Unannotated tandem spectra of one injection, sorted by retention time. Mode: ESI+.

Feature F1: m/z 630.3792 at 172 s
strong (>30%): 531.2755 630.3804
medium (5-30%): 100.1125 119.0838 397.1973
weak (<5%): 133.0641 199.1111 243.1075 263.1296 307.1310 411.1716 411.2013 510.2910 527.2397 570.2894 594.4195 613.4490 613.5103

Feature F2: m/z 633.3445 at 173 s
strong (>30%): 633.3448
medium (5-30%): 59.0623 616.1813
weak (<5%): 102.1262 103.0860 103.1297 219.1477 353.1994 433.1525 498.1311 498.1402 531.2653 532.2603 534.2875 571.1745 571.1959 573.3270 598.1607 615.1707 615.4562 616.1407 616.4205

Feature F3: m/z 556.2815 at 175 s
strong (>30%): 373.0997 539.2535
medium (5-30%): 159.0799 223.0622 268.9956 281.0515 283.0479 355.0691 356.0697 357.0679 371.1016 372.1023 483.1925 539.1466 556.2761
weak (<5%): 175.0153 207.0330 224.0631 225.0603 231.0763 266.9986 299.0776 447.1168 521.1388

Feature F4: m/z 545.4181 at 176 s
strong (>30%): 545.4176
medium (5-30%): 229.0038 435.1729
weak (<5%): 59.0626 165.0310 183.0437 273.1796 274.8323 293.2071 295.2190 321.2389 321.2551 379.1141 418.3653 443.2101 445.3229 486.2643 504.2886 510.3435 527.3907 527.4255 527.4487 527.4937 528.4662 543.6629

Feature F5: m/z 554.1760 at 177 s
strong (>30%): 355.0704 371.1021
medium (5-30%): 207.0310 223.0634 266.9992 281.0514 297.0833 537.1507 554.1754
weak (<5%): 341.0188 445.1199 519.1415

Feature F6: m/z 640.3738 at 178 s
strong (>30%): 640.3726
medium (5-30%): 102.1273
weak (<5%): 60.0819 101.0627 101.1073 165.0921 539.2419 539.2619 543.0867 558.3960 605.4691 605.5237 622.1429 623.3458

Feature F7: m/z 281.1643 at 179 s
strong (>30%): 149.0238 150.0265 151.0283 281.1649
medium (5-30%): 205.0849 206.0934 207.0919
weak (<5%): 121.0293 122.0329 123.0407 263.2365 265.0229

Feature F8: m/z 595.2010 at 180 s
strong (>30%): 595.2086
medium (5-30%): 59.0629 317.1186 560.4744 560.5053 577.4542 577.4962
weak (<5%): 164.9239 279.2262 317.0973 319.1989 373.3450 446.3754 541.4630 542.4553 553.2529 554.2542 559.4699 559.5033 578.4854 578.4997 578.5265

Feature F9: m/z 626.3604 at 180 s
strong (>30%): 626.3610
medium (5-30%): 88.1123 167.0702 433.3735 609.3803 609.4034
weak (<5%): 301.2708 566.3655 591.4625 591.4968 609.4620 609.5205

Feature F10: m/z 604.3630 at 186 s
strong (>30%): 587.3247 604.3624
medium (5-30%): 74.0970 323.2758 323.2892 324.2769 399.1541 435.1698 436.1678 441.3257 503.3322 531.2734 544.3615 546.3381 569.3940 586.4921 587.4692
weak (<5%): 184.0653 229.0040 386.1648 441.3132 546.2971 546.3829 569.4715

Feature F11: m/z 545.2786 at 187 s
strong (>30%): 435.1692 545.2818
medium (5-30%): 183.0431 229.0012 379.1060
weak (<5%): 165.0288 266.1729 321.2336 441.2188 485.1169 527.4095

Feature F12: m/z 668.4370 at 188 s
strong (>30%): 668.4442
medium (5-30%): 59.0627 309.2110 608.3830 651.3098
weak (<5%): 59.0700 302.1512 389.2370 432.3916 546.1920 588.2139 606.1243 666.3019

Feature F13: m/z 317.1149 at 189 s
strong (>30%): 317.1178
medium (5-30%): 256.9629 281.2459 282.2589 299.2556
weak (<5%): 55.0554 59.0626 69.0760 81.0697 119.0832 133.1035 167.1556 245.2254 253.2467 263.2376 264.1689 282.2465 300.2748

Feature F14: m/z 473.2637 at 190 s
strong (>30%): 473.2623
medium (5-30%): 59.0639
weak (<5%): 220.1762 301.1412 310.2294 329.2476 413.2522 413.2701 413.2843 420.3625 420.4175 455.3363

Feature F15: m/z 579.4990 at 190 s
strong (>30%): 301.1413 579.5001
medium (5-30%): 561.4874
weak (<5%): 543.4797

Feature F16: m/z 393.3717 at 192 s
strong (>30%): 149.0213 150.0256 352.3051
medium (5-30%): 81.0697 151.0279 169.0448 280.1617 281.1643 281.1773 351.3087 358.1634 375.3523
weak (<5%): 57.0715 167.0246 168.0326 168.0429 191.1797 205.0793 231.2008 351.2961

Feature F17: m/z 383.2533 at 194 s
strong (>30%): 323.2245 383.2537
medium (5-30%): 301.1369
weak (<5%): 324.2274 341.2343

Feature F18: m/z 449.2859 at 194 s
strong (>30%): 367.2835 389.2616 449.2854
medium (5-30%): 59.0619 104.9908 315.2258
weak (<5%): 243.0178 407.2602

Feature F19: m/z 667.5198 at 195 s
strong (>30%): 667.5176
medium (5-30%): 309.2101 323.2249 607.4933
weak (<5%): 327.2226 353.2230 383.2455 415.2905 649.4590 665.3835

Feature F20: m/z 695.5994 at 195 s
strong (>30%): 351.3073 695.5977
medium (5-30%): 580.5349
weak (<5%): 635.4717

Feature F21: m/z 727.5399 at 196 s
strong (>30%): 667.5190
medium (5-30%): 309.2101 443.2654 607.4975 727.5405
weak (<5%): 323.2268 383.2463

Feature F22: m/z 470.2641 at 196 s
strong (>30%): 435.3796 470.2599
medium (5-30%): 327.2880 407.3775 417.3704 435.2869 453.2813 453.3918
weak (<5%): 97.1012 111.1200 140.9648 191.1501 247.1377 305.2862 309.2458 327.2276 350.2855 368.2915 369.2703 369.2794 380.8716 389.3706 389.3858 407.3944 411.1837 435.3107 450.2847 453.2032

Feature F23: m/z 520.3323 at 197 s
strong (>30%): 184.0722 467.3909 485.4128 503.3105 503.4052 503.4306
medium (5-30%): 104.1077 125.0018 129.0494 133.0898 145.1070 175.0336 239.1739 240.1639 296.2214 304.2296 327.2914 347.2425 383.2662 419.2159 443.2604 443.3899 460.2313 485.3877 502.3474 502.4028 503.2288 503.3330

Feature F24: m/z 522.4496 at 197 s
strong (>30%): 184.0746 469.4037 481.2156 505.4250 522.4500
medium (5-30%): 385.3054 487.4129 504.3507
weak (<5%): 86.0970 104.1039 132.1415 265.2149 273.1854 279.2305 311.2994 357.2006 391.3485 393.2934 393.3178 419.3764 449.1115 487.3340 487.4399 504.3320 504.4168 505.2287

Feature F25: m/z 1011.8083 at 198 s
strong (>30%): 667.5147 1011.8076
medium (5-30%): 951.7133
weak (<5%): 309.2031 621.4531 621.5043 727.5179 727.5645 951.5949 951.6635 951.6868 951.7664 994.7528

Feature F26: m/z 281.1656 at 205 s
strong (>30%): 149.0225 150.0261 151.0281
medium (5-30%): 206.0857 207.0932 281.1634
weak (<5%): 93.0348 121.0313 122.0320 123.0383 205.0910

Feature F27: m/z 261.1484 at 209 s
strong (>30%): 98.9737 139.9980 158.9997 159.0304
medium (5-30%): 99.9815 141.0082 141.0391 158.0130 160.0006 160.0296 160.0408 201.0285 201.0571 261.1506
weak (<5%): 54.9840

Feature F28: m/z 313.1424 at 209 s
strong (>30%): 91.0544 149.0226 205.0841 313.1437
medium (5-30%): 239.0614
weak (<5%): 57.0731 121.0277 131.0894 255.1749 269.0291 281.2451

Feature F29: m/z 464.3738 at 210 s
strong (>30%): 74.0972 446.3760
medium (5-30%): 165.0836 165.0931 223.0696 418.3823 423.3205 429.0985 429.3687 447.3301 447.3943
weak (<5%): 137.0589 165.0507 177.0951 178.0958 207.0245 297.1278 302.1460 411.3278

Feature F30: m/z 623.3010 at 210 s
strong (>30%): 623.2979
medium (5-30%): 59.0617
weak (<5%): 104.1052 481.2165 563.2381 565.2469

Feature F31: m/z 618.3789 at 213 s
strong (>30%): 618.3751
medium (5-30%): 88.1116
weak (<5%): 276.0876 337.2355 338.2356 340.3414 413.2753 455.3316 487.3899 506.1680 506.2188 531.2793 559.1675 559.1804 562.2480 577.3937 583.4684 601.4748 616.3688

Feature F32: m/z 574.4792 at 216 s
strong (>30%): 149.0225 279.1588 557.4571 574.4738
medium (5-30%): 205.0858 277.2155 279.2325 473.3621 539.4469
weak (<5%): 296.1849 373.3101 455.3487 487.3770 515.3091 521.4348

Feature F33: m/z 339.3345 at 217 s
strong (>30%): 339.3358
medium (5-30%): 59.0652 158.9952 219.0193 256.9581 257.2591
weak (<5%): 60.0653 60.0820 98.9763 100.1100 102.1285 114.9615 214.2408 256.1273 307.2644 321.2954

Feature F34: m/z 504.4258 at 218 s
strong (>30%): 428.3676 446.3777 504.4291
medium (5-30%): 149.0237 391.2764 469.3448
weak (<5%): 59.0625 164.0894 165.0930 279.1607 313.2777 337.2274 353.2027 469.3779

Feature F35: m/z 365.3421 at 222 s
strong (>30%): 109.1004 239.2357 320.2958 347.3235
medium (5-30%): 59.0661 67.0572 88.1139 128.9501 149.0261 156.9570 205.0933 243.0227 244.9197 244.9870 245.0655 258.9137 260.9548 279.1537 324.2310 333.2785
weak (<5%): 81.0718 95.0821 242.9534

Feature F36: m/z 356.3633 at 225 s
strong (>30%): 59.0626 339.3256 356.3624
medium (5-30%): 88.1101 249.1823 280.1631 298.3107 339.2458 339.3419
weak (<5%): 102.1280 109.1013 123.1229 149.0224 156.0964 253.1333 255.1398 303.3000 311.2864 339.1783 339.2939

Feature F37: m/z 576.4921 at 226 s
strong (>30%): 279.2311 559.4706 576.4932
medium (5-30%): 541.4631
weak (<5%): 123.1157 149.0229 150.0253 205.0871 219.2148 279.1612 281.1648 291.2328 293.2514 303.2274 337.2743 475.3760 505.4373 518.3159 523.4347 523.4554 531.2625 558.4600

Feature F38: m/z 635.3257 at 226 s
strong (>30%): 635.3237
medium (5-30%): 467.1371 523.2026 579.2615
weak (<5%): 163.1095 215.1442 219.1756 223.0527 241.1936 271.2060 279.1100 335.1817 361.0979 411.0702 417.1733

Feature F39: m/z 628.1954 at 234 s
strong (>30%): 355.0699 371.1013 445.1196 628.1946
medium (5-30%): 223.0628 266.9985 281.0501 297.0821 341.0172 429.0871 593.1569 611.1689
weak (<5%): 207.0312 241.0731 389.1125

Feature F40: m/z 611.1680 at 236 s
strong (>30%): 355.0706 371.1002
medium (5-30%): 221.0809 223.0552 223.0694 266.9969 267.9865 281.0472 297.0739 341.0161 344.9167 356.0680 363.1739 400.9852 413.2687 419.2416 429.0995 445.1143 466.9617 488.8782 506.8454 548.9335 550.8267 566.8767 576.4741 592.8892
weak (<5%): 220.9714 389.1094

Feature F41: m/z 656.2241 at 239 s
strong (>30%): 656.2272
medium (5-30%): 371.1009 583.2535 638.1441 639.2840 639.3141 639.3300
weak (<5%): 59.0622 266.1672 266.1773 378.3000 413.2572 527.1913 596.4242 615.2018 638.1991 639.3584

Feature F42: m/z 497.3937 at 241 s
strong (>30%): 497.3947
medium (5-30%): 59.0633
weak (<5%): 104.1068 184.0746 185.0787 377.0541 377.1266 413.2619 414.2684 415.2712 420.3687 437.3068 444.3862 447.3664 453.2693 462.3731 462.4086 479.3460 479.3977 480.3967 495.7638

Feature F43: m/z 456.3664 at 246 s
strong (>30%): 351.3262 415.2726 439.3450 456.3701
medium (5-30%): 279.2298 297.2421 315.3039 333.3151 361.3091 395.3482 414.2668 421.3654
weak (<5%): 127.0768 245.2255 261.2282 281.2457 299.2570 302.1480 303.1467 335.3318 377.3389 379.3129 389.3399 396.2936 403.3665 407.3521 421.3279 421.4079

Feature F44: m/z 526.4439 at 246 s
strong (>30%): 88.1123 413.2671 526.4451
medium (5-30%): 375.2425 403.0344 415.0241 473.4329 491.3759 491.4458 509.4095 509.4436
weak (<5%): 133.0660 177.1123 184.0744 185.0767 207.1792 327.1999 327.2774 341.0177 450.3282 477.3716 477.3969 477.4256 491.4734 508.4563 509.3925 509.4832 524.7369

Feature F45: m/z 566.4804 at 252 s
strong (>30%): 369.3508
medium (5-30%): 88.1121 548.3754
weak (<5%): 147.1145 161.1328 175.1488

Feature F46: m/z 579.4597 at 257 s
strong (>30%): 301.1410 579.4566
medium (5-30%): 561.4846 562.4907
weak (<5%): 543.4759 544.4785

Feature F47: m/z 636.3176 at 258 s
strong (>30%): 619.2955
medium (5-30%): 589.2853 636.3228
weak (<5%): 563.2283

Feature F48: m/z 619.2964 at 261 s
strong (>30%): 619.2941
medium (5-30%): 589.2880
weak (<5%): 117.0108 339.2526 361.1517 361.1685 407.1140 413.2681 417.2218 533.2101 559.3235 560.1611 563.2355

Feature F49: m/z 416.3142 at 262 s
strong (>30%): 135.0795 343.2282 416.3126
medium (5-30%): 88.1139 191.1421 193.1218 247.2030 287.1589 356.1151 367.3217
weak (<5%): 57.0735 79.0583 101.0604 107.0454 107.0546 119.0847 120.0895 133.0650 147.1169 175.1152 249.1812 375.3121 398.3034 399.3435 399.3787

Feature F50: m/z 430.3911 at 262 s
strong (>30%): 430.3880
medium (5-30%): 174.1469 297.2759
weak (<5%): 102.1253 116.1066 138.1300 156.1354 165.0927 363.3292 384.3425 395.3442 412.3865 413.3631

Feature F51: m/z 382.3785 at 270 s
strong (>30%): 59.0624 382.3782
medium (5-30%): 102.1273 103.1286 347.2854 350.3194 365.2258 365.2805 365.3390
weak (<5%): 81.0721 83.0937 103.1380 104.1114 104.1441 116.1012 142.0853 149.0219 193.1257 300.2328 301.1421 324.3153 324.3369

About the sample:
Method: positive mode QTOF
Run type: pooled QC
Title: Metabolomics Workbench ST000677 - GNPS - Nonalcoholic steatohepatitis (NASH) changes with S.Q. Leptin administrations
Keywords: Metabolomics Workbench, ST000677, MS analysis
